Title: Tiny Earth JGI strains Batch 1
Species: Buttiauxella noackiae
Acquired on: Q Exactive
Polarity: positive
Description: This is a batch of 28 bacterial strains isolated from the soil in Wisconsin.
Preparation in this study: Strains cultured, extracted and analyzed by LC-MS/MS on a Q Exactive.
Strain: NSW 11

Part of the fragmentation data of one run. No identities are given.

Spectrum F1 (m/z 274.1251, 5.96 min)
56.051[74]
61.013[36]
70.067[1000]
71.071[44]
72.083[90]
84.047[55]
84.083[296]
86.099[146]
104.055[50]
107.052[40]
110.074[302]
115.089[43]
116.073[116]
120.083[68]
129.105[206]
130.068[54]
130.089[58]
136.078[216]
147.116[92]
183.153[43]
217.138[45]
226.133[35]
226.159[42]
229.159[61]
240.130[37]
244.134[80]
244.170[164]
261.128[78]

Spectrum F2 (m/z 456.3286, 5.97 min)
56.051[34]
70.067[1000]
71.071[43]
72.083[137]
84.047[77]
84.083[289]
86.099[192]
101.074[48]
104.055[49]
110.074[290]
115.089[40]
116.073[43]
120.084[55]
129.105[240]
130.053[38]
136.079[238]
147.080[90]
147.116[35]
169.137[32]
183.153[40]
197.133[36]
203.107[36]
217.123[42]
226.160[30]
229.160[182]
244.134[258]
244.171[86]
314.177[30]

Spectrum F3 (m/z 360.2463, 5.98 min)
56.051[85]
61.013[51]
70.067[1000]
71.070[44]
72.083[70]
83.063[23]
84.047[63]
84.083[349]
86.099[102]
98.978[21]
102.057[28]
104.055[41]
110.074[409]
111.077[22]
115.089[38]
116.073[48]
120.083[62]
129.105[193]
130.089[63]
136.078[103]
147.079[31]
147.116[85]
183.153[29]
217.138[37]
226.159[33]
229.159[51]
244.134[73]
244.170[116]

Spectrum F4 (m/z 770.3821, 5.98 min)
70.068[1000]
71.071[41]
72.083[63]
84.083[271]
86.099[143]
101.074[39]
110.074[319]
115.090[44]
120.084[57]
129.106[222]
136.079[126]
147.080[70]
147.116[41]
183.154[62]
197.133[47]
203.108[61]
217.139[89]
226.124[73]
226.160[55]
229.160[38]
230.119[45]
233.134[48]
244.135[294]
244.171[149]
245.136[43]
261.130[48]
266.168[40]
428.224[46]

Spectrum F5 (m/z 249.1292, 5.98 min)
56.051[75]
70.067[1000]
71.071[43]
72.083[97]
84.047[61]
84.083[297]
86.099[162]
104.055[57]
110.074[277]
115.089[47]
116.073[139]
120.083[66]
125.074[62]
129.105[202]
130.068[64]
130.089[55]
136.078[192]
147.116[93]
181.101[490]
182.104[43]
183.153[41]
217.138[44]
226.133[38]
226.159[45]
229.159[52]
240.130[43]
244.134[67]
244.170[182]

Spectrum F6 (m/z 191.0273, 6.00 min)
56.051[64]
70.067[1000]
71.071[43]
72.083[319]
84.047[47]
84.083[227]
86.099[150]
98.063[47]
98.978[536]
104.055[32]
110.074[120]
115.089[28]
116.073[137]
120.084[47]
124.115[73]
125.074[38]
129.105[140]
130.068[49]
130.089[45]
132.961[84]
136.079[108]
147.116[46]
159.000[29]
169.137[153]
173.965[36]
181.101[758]
182.104[67]
183.153[37]

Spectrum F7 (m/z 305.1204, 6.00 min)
56.051[87]
61.013[47]
70.067[1000]
71.070[45]
72.083[82]
84.047[62]
84.083[323]
86.099[118]
102.057[26]
104.055[43]
110.074[356]
115.089[43]
116.073[86]
120.083[64]
129.105[207]
130.068[28]
130.089[63]
136.065[28]
136.078[148]
147.116[87]
183.153[32]
217.138[41]
226.133[27]
226.159[36]
229.159[50]
240.130[27]
244.134[59]
244.170[143]

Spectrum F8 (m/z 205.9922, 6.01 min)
56.051[56]
70.067[1000]
71.071[44]
72.083[277]
84.047[48]
84.083[205]
86.099[121]
98.063[50]
98.978[197]
100.078[33]
104.055[25]
110.074[118]
116.073[97]
120.084[43]
124.115[84]
125.074[41]
129.105[111]
130.089[37]
132.961[48]
136.079[88]
141.142[28]
147.116[41]
169.137[151]
181.101[580]
182.104[54]
183.153[27]
197.132[697]
198.136[71]

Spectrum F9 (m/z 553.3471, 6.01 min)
70.067[1000]
71.071[42]
72.083[57]
84.047[37]
84.083[238]
86.099[92]
101.074[29]
104.056[43]
110.074[385]
115.089[27]
116.073[29]
120.084[46]
129.105[216]
130.089[38]
136.079[86]
147.080[92]
147.116[84]
169.137[54]
183.153[32]
197.133[61]
217.123[42]
217.138[63]
226.160[44]
229.160[137]
244.135[316]
244.171[206]
245.136[39]
314.178[33]

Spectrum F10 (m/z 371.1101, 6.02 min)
56.051[91]
61.013[55]
70.067[1000]
71.070[44]
72.083[55]
83.063[24]
84.047[63]
84.083[337]
86.099[84]
102.057[28]
104.055[37]
110.074[407]
111.077[21]
115.089[36]
116.073[41]
120.083[60]
129.105[170]
130.089[60]
136.078[91]
147.079[22]
147.116[69]
217.138[30]
226.159[25]
229.159[41]
244.134[60]
244.170[90]

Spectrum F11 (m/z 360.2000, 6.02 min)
56.051[89]
61.013[56]
70.067[1000]
71.071[44]
72.083[59]
83.063[22]
84.047[62]
84.083[329]
86.099[84]
98.978[24]
102.057[25]
104.055[37]
110.074[374]
115.089[34]
116.073[39]
120.083[53]
129.105[167]
130.089[59]
136.078[99]
147.079[21]
147.116[71]
217.138[27]
226.159[23]
229.159[33]
244.134[57]
244.170[89]

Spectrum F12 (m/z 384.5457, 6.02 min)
56.051[92]
61.013[59]
70.067[1000]
71.070[41]
72.083[47]
83.063[26]
84.047[66]
84.083[361]
86.099[66]
102.057[24]
104.055[31]
110.074[405]
115.089[31]
116.073[29]
120.083[51]
129.105[155]
130.089[58]
136.078[89]
147.116[68]
217.138[28]
226.159[24]
229.159[31]
244.134[62]
244.170[85]

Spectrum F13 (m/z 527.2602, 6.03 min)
70.067[1000]
71.071[41]
72.083[73]
84.047[43]
84.083[232]
86.099[102]
101.074[31]
104.056[44]
110.074[332]
115.089[33]
120.084[44]
129.105[223]
136.079[106]
147.080[110]
147.116[60]
169.137[75]
183.153[32]
197.133[91]
217.123[39]
217.139[47]
226.160[40]
227.108[33]
229.160[158]
233.134[32]
244.135[432]
244.171[168]
245.137[50]
314.178[34]

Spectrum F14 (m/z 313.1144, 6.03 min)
56.051[89]
61.013[48]
70.067[1000]
71.071[43]
72.083[72]
84.047[69]
84.083[352]
86.099[99]
98.978[28]
102.057[27]
104.055[40]
110.074[393]
115.089[43]
116.073[75]
120.083[61]
129.105[215]
130.089[74]
136.079[100]
147.079[25]
147.116[99]
183.153[26]
217.138[44]
226.133[30]
226.159[42]
229.159[47]
240.130[33]
244.134[68]
244.170[161]

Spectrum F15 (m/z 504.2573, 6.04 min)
70.067[1000]
71.071[44]
72.083[86]
84.047[46]
84.083[293]
86.099[130]
104.056[44]
110.074[344]
115.089[44]
116.073[54]
120.084[51]
129.105[239]
136.079[120]
147.080[127]
147.116[57]
169.137[89]
183.153[42]
197.133[114]
217.123[49]
217.138[50]
226.160[44]
227.108[40]
229.160[192]
233.133[43]
244.134[573]
244.171[166]
245.137[62]
314.177[45]

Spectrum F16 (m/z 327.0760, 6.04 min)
56.051[92]
61.013[52]
70.067[1000]
71.071[45]
72.083[72]
84.047[70]
84.083[331]
86.099[95]
98.978[28]
102.057[27]
104.055[39]
110.074[371]
115.089[38]
116.073[52]
120.083[53]
129.105[181]
130.089[59]
136.078[105]
147.079[21]
147.116[77]
183.153[20]
217.138[32]
226.159[29]
229.159[34]
244.134[61]
244.170[104]

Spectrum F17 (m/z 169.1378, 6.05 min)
56.051[62]
70.067[1000]
71.071[43]
72.083[417]
84.047[74]
84.083[234]
86.099[144]
98.063[48]
98.978[913]
101.011[42]
102.971[21]
104.055[27]
110.074[85]
114.950[33]
116.073[122]
120.083[34]
121.068[21]
124.115[71]
129.105[116]
130.068[21]
130.089[38]
132.961[80]
136.079[68]
145.011[25]
147.116[29]
149.026[39]
159.000[42]
169.137[139]

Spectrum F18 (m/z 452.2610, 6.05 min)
56.051[31]
70.067[1000]
71.071[43]
72.083[101]
84.047[81]
84.083[257]
86.099[155]
91.057[34]
101.074[54]
104.055[43]
110.074[246]
115.089[38]
116.073[39]
120.084[55]
129.105[214]
130.053[37]
136.079[323]
147.080[120]
147.116[38]
169.137[56]
183.153[33]
197.133[78]
217.123[36]
227.108[33]
229.160[139]
244.134[442]
244.170[79]
245.137[49]

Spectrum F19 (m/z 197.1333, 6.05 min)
56.052[20]
70.067[523]
71.071[20]
72.083[214]
84.047[25]
84.083[94]
86.099[59]
98.063[43]
98.978[151]
100.078[27]
104.056[36]
110.074[86]
115.089[23]
116.074[90]
116.989[42]
120.084[24]
124.115[50]
125.074[26]
129.105[96]
130.089[25]
132.961[38]
136.079[55]
141.142[45]
147.116[46]
169.137[174]
181.101[490]
182.105[43]
197.133[1000]

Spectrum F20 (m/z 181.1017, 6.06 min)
56.051[57]
70.067[1000]
71.071[45]
72.083[453]
84.047[71]
84.083[215]
86.099[142]
98.062[65]
98.978[694]
101.011[33]
104.055[43]
110.074[119]
115.089[32]
116.073[159]
116.989[43]
120.083[40]
124.115[83]
129.105[142]
130.089[41]
132.961[87]
136.079[87]
141.142[43]
147.116[62]
149.026[44]
159.000[42]
163.021[32]
169.137[231]
181.101[720]

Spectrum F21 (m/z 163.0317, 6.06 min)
56.051[46]
70.067[837]
71.071[36]
72.083[429]
84.047[74]
84.083[185]
86.099[130]
98.063[53]
98.978[1000]
101.011[47]
104.055[31]
110.074[83]
114.950[27]
116.073[151]
116.989[44]
120.084[38]
121.068[34]
124.115[74]
129.105[135]
130.053[33]
130.089[43]
132.961[110]
136.079[83]
141.142[29]
145.011[28]
147.116[42]
149.027[54]
159.000[79]

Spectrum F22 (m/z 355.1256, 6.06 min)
56.051[94]
61.013[57]
70.067[1000]
71.071[44]
72.083[57]
83.063[24]
84.047[74]
84.083[355]
86.099[83]
98.978[30]
102.057[26]
104.055[35]
110.074[402]
111.077[20]
115.089[36]
116.073[39]
120.083[55]
129.105[159]
130.089[58]
136.078[96]
147.079[23]
147.116[65]
217.137[25]
226.159[23]
229.159[27]
244.134[82]
244.170[84]

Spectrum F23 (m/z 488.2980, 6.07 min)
70.067[1000]
71.071[44]
72.083[76]
84.047[67]
84.083[247]
86.099[122]
101.074[48]
104.055[44]
110.074[307]
115.089[41]
116.073[45]
120.084[39]
129.105[204]
136.079[126]
147.080[140]
147.116[44]
169.137[104]
183.153[39]
197.133[143]
217.123[40]
227.108[46]
229.160[145]
233.133[48]
244.134[696]
244.170[116]
245.137[74]
261.129[41]
407.201[41]

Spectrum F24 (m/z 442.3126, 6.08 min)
56.051[37]
70.067[1000]
71.071[46]
72.083[93]
84.047[88]
84.083[238]
86.099[150]
101.073[58]
104.055[39]
110.074[243]
115.089[40]
116.073[45]
120.084[65]
129.105[216]
130.053[41]
136.079[369]
147.080[131]
147.116[37]
169.137[71]
183.153[35]
197.133[100]
217.123[39]
227.107[41]
229.159[137]
244.134[586]
244.170[83]
245.137[63]
407.200[34]

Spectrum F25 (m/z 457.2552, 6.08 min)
56.052[33]
70.067[1000]
71.071[42]
72.083[95]
84.047[77]
84.083[248]
86.099[146]
91.057[26]
101.074[48]
104.056[40]
110.074[232]
115.089[34]
116.073[36]
119.052[25]
120.084[45]
129.105[187]
130.053[30]
136.079[254]
147.080[100]
147.116[28]
169.137[48]
197.133[60]
217.123[24]
227.108[24]
229.160[88]
244.134[344]
244.170[49]
245.137[35]

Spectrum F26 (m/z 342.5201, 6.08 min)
56.051[90]
61.013[52]
70.067[1000]
71.071[45]
72.083[63]
83.063[21]
84.047[74]
84.083[334]
86.099[85]
98.978[39]
102.057[26]
104.055[36]
110.074[392]
111.077[21]
115.089[38]
116.073[44]
120.083[59]
129.105[182]
130.089[66]
136.078[101]
147.079[22]
147.116[81]
217.138[36]
226.133[23]
226.159[32]
229.159[42]
244.134[100]
244.170[118]

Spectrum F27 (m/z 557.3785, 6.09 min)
70.067[1000]
71.071[42]
72.083[60]
84.047[31]
84.083[202]
86.099[69]
104.056[37]
110.074[305]
120.084[39]
129.105[181]
130.089[32]
136.079[134]
147.080[185]
147.116[67]
169.137[108]
197.133[130]
217.123[40]
217.138[51]
226.160[41]
227.108[47]
229.160[118]
233.133[44]
244.134[675]
244.170[181]
245.137[74]
261.129[36]
314.177[33]
407.201[39]

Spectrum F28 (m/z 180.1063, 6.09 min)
55.056[25]
56.051[52]
70.067[1000]
71.071[43]
72.083[563]
73.086[25]
84.047[65]
84.083[216]
86.099[95]
98.063[78]
98.978[502]
100.078[21]
101.011[22]
110.074[76]
114.950[31]
116.073[69]
120.084[29]
124.115[184]
129.105[104]
130.089[38]
132.961[41]
136.079[52]
141.142[23]
145.011[23]
149.027[27]
169.137[197]
173.965[25]

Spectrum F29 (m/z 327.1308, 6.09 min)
56.051[85]
61.013[51]
70.067[1000]
71.071[45]
72.083[71]
84.047[71]
84.083[335]
86.099[97]
98.978[53]
102.057[27]
104.055[48]
110.074[398]
115.089[47]
116.073[65]
120.083[59]
129.105[212]
130.089[70]
136.078[132]
147.079[30]
147.116[100]
217.138[40]
226.133[29]
226.159[39]
229.159[49]
240.130[26]
244.134[96]
244.170[154]
295.102[38]

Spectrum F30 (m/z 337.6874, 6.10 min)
56.051[90]
61.013[53]
70.067[1000]
71.070[45]
72.083[64]
83.063[21]
84.047[73]
84.083[337]
86.099[88]
98.978[51]
102.057[27]
104.055[40]
110.074[398]
111.077[21]
115.089[39]
116.073[45]
120.083[60]
129.105[185]
130.089[66]
136.078[104]
147.079[23]
147.116[83]
217.138[35]
226.159[31]
229.159[40]
244.134[84]
244.170[115]
295.101[27]

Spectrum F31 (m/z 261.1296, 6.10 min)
56.051[81]
61.013[44]
70.067[1000]
71.071[45]
72.083[99]
84.047[80]
84.083[323]
86.099[138]
98.978[39]
104.055[67]
110.074[352]
115.089[57]
116.073[149]
120.083[69]
125.074[70]
129.105[236]
130.089[72]
136.078[149]
147.116[109]
181.101[342]
197.132[44]
217.138[47]
226.133[42]
226.159[46]
229.159[53]
240.130[46]
244.134[69]
244.170[194]

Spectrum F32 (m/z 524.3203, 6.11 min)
70.067[1000]
71.071[45]
72.083[79]
84.047[41]
84.083[219]
86.099[104]
110.074[301]
115.089[38]
120.084[46]
129.105[215]
136.079[155]
147.080[177]
147.116[59]
169.137[117]
183.153[37]
197.133[144]
217.123[47]
217.138[48]
226.160[42]
227.108[49]
229.160[151]
233.133[52]
244.134[740]
244.170[164]
245.137[80]
261.129[44]
314.177[39]
407.201[42]

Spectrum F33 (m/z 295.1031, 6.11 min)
56.051[85]
61.013[47]
70.067[1000]
71.071[45]
72.083[83]
84.047[72]
84.083[332]
86.099[116]
98.978[51]
102.057[31]
104.055[57]
110.074[350]
115.089[44]
116.073[95]
120.083[57]
129.105[197]
130.089[60]
136.078[130]
147.079[23]
147.116[92]
217.138[32]
226.133[27]
226.159[30]
229.159[39]
240.129[27]
244.134[58]
244.170[132]
295.101[38]

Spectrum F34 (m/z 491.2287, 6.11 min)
70.067[1000]
71.071[44]
72.083[80]
84.047[59]
84.083[278]
86.099[132]
101.074[46]
104.056[45]
110.074[310]
115.089[40]
116.073[51]
120.084[42]
129.105[228]
136.079[114]
147.080[115]
147.116[50]
169.137[81]
183.153[39]
197.133[105]
217.123[45]
217.138[36]
226.160[35]
227.108[33]
229.160[146]
244.134[529]
244.170[117]
245.137[58]
314.177[35]

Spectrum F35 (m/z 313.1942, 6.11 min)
56.051[88]
61.013[52]
70.067[1000]
71.071[44]
72.083[65]
84.047[70]
84.083[351]
86.099[96]
98.978[52]
102.057[29]
104.055[47]
110.074[388]
115.089[42]
116.073[70]
120.083[56]
129.105[192]
130.089[66]
136.078[90]
147.116[92]
183.153[21]
217.138[42]
226.133[27]
226.159[38]
229.159[40]
240.130[27]
244.134[71]
244.170[148]
295.102[36]

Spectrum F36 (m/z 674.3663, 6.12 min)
70.067[1000]
71.071[39]
72.083[72]
84.047[28]
84.083[90]
86.099[51]
98.063[34]
101.074[32]
110.074[125]
129.105[75]
130.053[64]
136.079[177]
147.080[290]
169.137[156]
197.133[157]
217.123[39]
227.108[60]
233.134[69]
244.135[864]
244.170[32]
245.138[80]
247.116[35]
261.129[48]
314.178[34]
360.199[27]
407.201[56]
603.327[94]
604.330[27]

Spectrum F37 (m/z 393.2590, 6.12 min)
56.051[90]
61.013[59]
70.067[1000]
71.071[50]
72.083[43]
83.063[31]
84.047[68]
84.083[340]
86.099[71]
102.057[24]
104.055[31]
110.074[381]
111.077[23]
115.089[28]
116.073[28]
120.083[52]
129.105[144]
130.089[49]
136.079[93]
147.079[24]
147.116[56]
229.159[32]
244.134[88]
244.170[60]

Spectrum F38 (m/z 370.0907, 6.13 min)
56.051[88]
61.013[56]
70.067[1000]
71.071[45]
72.083[48]
83.063[26]
84.047[69]
84.083[353]
85.086[20]
86.099[83]
98.978[29]
102.057[28]
104.055[39]
110.074[438]
111.077[24]
115.089[36]
116.073[40]
120.083[63]
129.105[182]
130.089[64]
136.078[102]
147.079[27]
147.116[82]
217.138[35]
226.159[30]
229.159[49]
244.134[93]
244.170[106]

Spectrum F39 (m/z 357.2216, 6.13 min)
56.051[91]
61.013[56]
70.067[1000]
71.070[42]
72.083[52]
83.063[23]
84.047[68]
84.083[357]
86.099[83]
98.978[36]
102.057[26]
104.055[40]
110.074[413]
111.077[22]
115.089[37]
116.073[41]
120.083[58]
129.105[179]
130.089[63]
136.078[104]
147.079[24]
147.116[79]
217.138[31]
226.159[28]
229.159[36]
244.134[75]
244.170[98]

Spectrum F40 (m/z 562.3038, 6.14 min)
70.067[1000]
71.071[38]
72.083[54]
84.047[30]
84.083[217]
86.099[75]
101.074[25]
104.056[39]
110.074[300]
116.074[29]
120.084[44]
129.105[188]
130.089[36]
136.079[93]
147.080[123]
147.116[69]
169.137[63]
197.133[71]
217.123[36]
217.139[47]
226.160[33]
227.108[26]
229.160[89]
233.134[28]
244.135[358]
244.171[141]
245.137[41]
314.178[26]

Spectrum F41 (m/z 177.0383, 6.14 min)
56.051[67]
70.067[1000]
71.071[43]
72.083[435]
84.047[65]
84.083[259]
86.099[156]
98.063[58]
98.978[802]
101.011[38]
104.055[36]
110.074[111]
116.073[200]
116.989[34]
120.084[43]
121.068[72]
124.115[75]
125.074[33]
129.105[155]
130.089[49]
132.961[100]
136.079[74]
141.142[29]
147.116[49]
149.027[52]
159.000[47]
169.137[178]
173.965[41]

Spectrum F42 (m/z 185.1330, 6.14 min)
56.051[65]
70.067[1000]
71.071[42]
72.083[419]
84.047[61]
84.083[231]
86.099[149]
98.062[54]
98.978[502]
104.055[32]
110.074[110]
115.089[30]
116.073[184]
120.083[43]
121.068[74]
124.115[76]
125.074[45]
129.105[151]
130.089[45]
132.961[91]
136.079[89]
141.142[34]
147.116[54]
159.000[34]
169.137[184]
173.965[34]
181.101[750]
182.104[67]

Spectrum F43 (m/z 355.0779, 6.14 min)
56.051[89]
61.013[55]
70.067[1000]
71.071[43]
72.083[54]
83.063[23]
84.047[73]
84.083[361]
86.099[90]
98.978[21]
102.057[29]
104.055[43]
110.074[432]
111.077[22]
115.089[39]
116.073[46]
120.083[60]
129.105[184]
130.089[66]
136.078[105]
147.079[26]
147.116[82]
217.138[35]
226.159[33]
229.159[45]
244.134[83]
244.170[116]

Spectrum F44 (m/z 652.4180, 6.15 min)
70.067[1000]
71.071[42]
72.083[67]
84.047[38]
84.083[127]
86.099[79]
101.074[38]
110.074[226]
120.084[35]
129.105[123]
130.053[45]
136.079[147]
147.080[212]
169.138[111]
183.154[34]
197.133[116]
217.123[59]
226.124[39]
227.108[50]
233.134[61]
244.135[697]
244.170[39]
245.138[75]
247.117[108]
261.129[50]
314.178[50]
407.202[43]
603.327[74]

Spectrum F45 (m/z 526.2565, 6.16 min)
70.067[1000]
71.071[42]
72.083[68]
84.047[46]
84.083[247]
86.099[121]
104.056[52]
110.074[355]
116.073[44]
120.084[50]
129.105[242]
136.079[106]
147.080[112]
147.116[67]
169.137[70]
183.153[53]
197.133[92]
217.123[69]
217.138[62]
226.160[48]
227.108[39]
229.160[216]
233.133[41]
244.134[500]
244.171[197]
245.136[54]
247.116[51]
314.178[69]

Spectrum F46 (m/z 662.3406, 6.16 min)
70.067[1000]
71.071[41]
72.083[63]
84.047[46]
84.083[136]
86.099[84]
101.074[38]
110.074[224]
120.084[34]
129.105[127]
130.053[41]
136.079[150]
147.080[200]
169.138[103]
183.154[34]
197.133[100]
217.123[64]
217.139[31]
226.124[34]
227.108[48]
233.134[60]
244.135[605]
244.170[47]
245.138[60]
247.117[84]
261.129[46]
314.178[53]
603.327[45]

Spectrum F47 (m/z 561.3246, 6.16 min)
70.067[1000]
71.071[44]
72.083[54]
84.047[38]
84.083[245]
86.099[99]
104.056[47]
110.074[352]
116.073[34]
120.084[46]
129.105[212]
130.089[34]
136.079[90]
147.080[104]
147.116[55]
169.137[63]
183.153[39]
197.133[68]
217.123[62]
217.138[51]
226.160[38]
229.160[160]
233.134[34]
244.135[377]
244.171[152]
245.137[43]
247.116[45]
314.178[55]

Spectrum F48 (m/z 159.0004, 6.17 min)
56.051[39]
70.067[546]
71.071[25]
72.083[209]
84.047[39]
84.083[157]
86.099[129]
98.063[24]
98.978[1000]
99.981[23]
101.011[44]
102.971[27]
104.055[34]
110.074[68]
115.089[23]
116.073[237]
116.989[81]
120.083[35]
121.068[172]
125.074[27]
129.105[122]
130.068[45]
130.089[33]
132.961[108]
136.079[55]
147.116[43]
149.027[61]
159.000[101]

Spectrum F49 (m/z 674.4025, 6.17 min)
70.067[1000]
71.071[42]
72.083[69]
84.047[43]
84.083[148]
86.099[96]
101.074[39]
110.074[275]
129.105[128]
130.053[36]
136.079[132]
147.080[185]
169.138[100]
183.154[40]
197.133[107]
217.123[63]
226.124[34]
227.108[50]
233.134[58]
244.135[649]
244.170[55]
245.119[32]
245.138[66]
247.117[150]
261.129[45]
314.178[57]
407.202[34]
603.327[55]

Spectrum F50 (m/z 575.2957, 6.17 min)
70.067[1000]
71.071[42]
72.083[59]
84.047[45]
84.083[265]
86.099[117]
104.056[55]
110.074[516]
116.073[41]
120.084[45]
129.105[241]
136.079[89]
147.080[108]
147.116[36]
169.137[58]
183.153[56]
197.133[66]
217.123[99]
226.124[35]
227.108[34]
229.160[140]
233.134[44]
244.135[400]
244.171[75]
245.137[43]
247.116[87]
261.129[35]
314.178[81]

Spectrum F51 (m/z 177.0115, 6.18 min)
56.051[68]
70.067[917]
71.071[40]
72.083[288]
84.047[60]
84.083[265]
86.099[197]
98.978[1000]
101.011[42]
104.055[54]
110.074[125]
115.089[35]
116.073[328]
116.989[101]
120.083[59]
121.067[206]
125.074[66]
129.105[186]
130.068[52]
130.089[52]
132.961[129]
136.078[76]
147.116[57]
149.026[58]
159.000[60]
163.021[36]
169.137[90]
173.965[42]
